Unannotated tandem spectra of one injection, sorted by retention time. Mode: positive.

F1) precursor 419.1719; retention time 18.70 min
#MZ	abundance (%)
57.0717	4
71.0838	5
149.0242	100
175.0658	11
175.0789	11
176.0746	15
235.0986	22
341.1343	16
401.2093	41
419.1765	35

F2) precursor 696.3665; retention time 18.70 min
#MZ	abundance (%)
70.0651	7
217.1197	5
217.1364	18
359.1711	100
696.3719	13

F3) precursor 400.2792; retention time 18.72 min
#MZ	abundance (%)
69.0727	5
86.0968	100
120.0764	11
128.0570	2
128.1097	11
185.0392	16
245.1834	44
327.1268	10
383.1155	17

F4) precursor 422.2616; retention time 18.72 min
#MZ	abundance (%)
131.0422	4
161.0699	4
163.0754	5
165.0607	1
166.0876	4
167.0691	9
177.0907	25
195.0725	2
196.0926	21
221.1134	10
263.1761	31
291.1791	1
309.1750	45
404.2341	6
405.1739	3
422.2582	100

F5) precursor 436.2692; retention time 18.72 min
#MZ	abundance (%)
67.0571	7
80.0517	9
109.1027	9
124.0397	73
131.0503	12
137.0593	23
149.0214	11
155.1129	8
163.0724	22
163.0816	16
175.0739	100
209.0825	18
235.0903	17
235.1043	22
243.1429	13
293.2104	11
299.1352	7
319.2253	7
341.1169	19
341.1573	11
418.2831	32
436.2754	39

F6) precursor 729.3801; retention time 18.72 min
#MZ	abundance (%)
70.0683	6
86.0982	6
263.1397	100
326.1665	3
354.1700	12
376.2188	4
439.2607	5
467.2458	9
729.3820	22

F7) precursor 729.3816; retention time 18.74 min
#MZ	abundance (%)
70.0668	7
86.0985	7
199.1772	3
229.1611	5
263.1368	100
326.1652	4
354.1662	13
439.2256	2
467.2311	3
467.2520	11
598.3196	2
711.3918	6
729.3880	25

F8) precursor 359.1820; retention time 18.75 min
#MZ	abundance (%)
71.0505	21
81.0745	17
85.0667	34
86.0984	100
88.0412	29
109.0632	58
116.0314	13
129.0725	21
134.0450	100
136.0766	14
137.0464	29
149.0956	8
162.0949	8
163.1108	16
182.1257	67
189.1233	8
198.1355	61
198.1554	9
200.0961	26
200.1170	17
301.0714	21
305.2376	32

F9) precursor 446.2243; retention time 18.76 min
#MZ	abundance (%)
70.0719	4
72.0814	4
86.0981	5
140.0681	12
176.1073	7
253.1553	100

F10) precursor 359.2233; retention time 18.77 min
#MZ	abundance (%)
57.0728	49
81.0744	8
85.0628	8
86.0985	100
88.0352	8
103.0529	26
111.0838	18
116.0336	28
133.0619	10
149.0981	21
165.0523	22
200.1049	24
251.0689	55
272.1319	43
305.2472	45
342.1037	48

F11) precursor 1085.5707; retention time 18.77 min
#MZ	abundance (%)
217.1321	5
359.1776	23
488.2381	34
602.2938	8
618.3295	52
619.3261	100
619.3619	8
954.4593	5

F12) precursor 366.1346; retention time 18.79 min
#MZ	abundance (%)
55.0540	3
89.0364	12
91.0579	30
94.0283	8
117.0291	9
139.0521	47
145.0254	50
177.0480	36
177.0583	83
207.1064	12
207.1180	69
214.0859	24
292.9926	7
320.2066	15
366.1307	100

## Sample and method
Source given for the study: vinegar
Acquired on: Agilent 5977B,  TripleTOF5600
Material: commercial vinegar
Project: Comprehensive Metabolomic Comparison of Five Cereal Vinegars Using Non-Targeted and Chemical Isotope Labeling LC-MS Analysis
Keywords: GC-MS, LC-MS
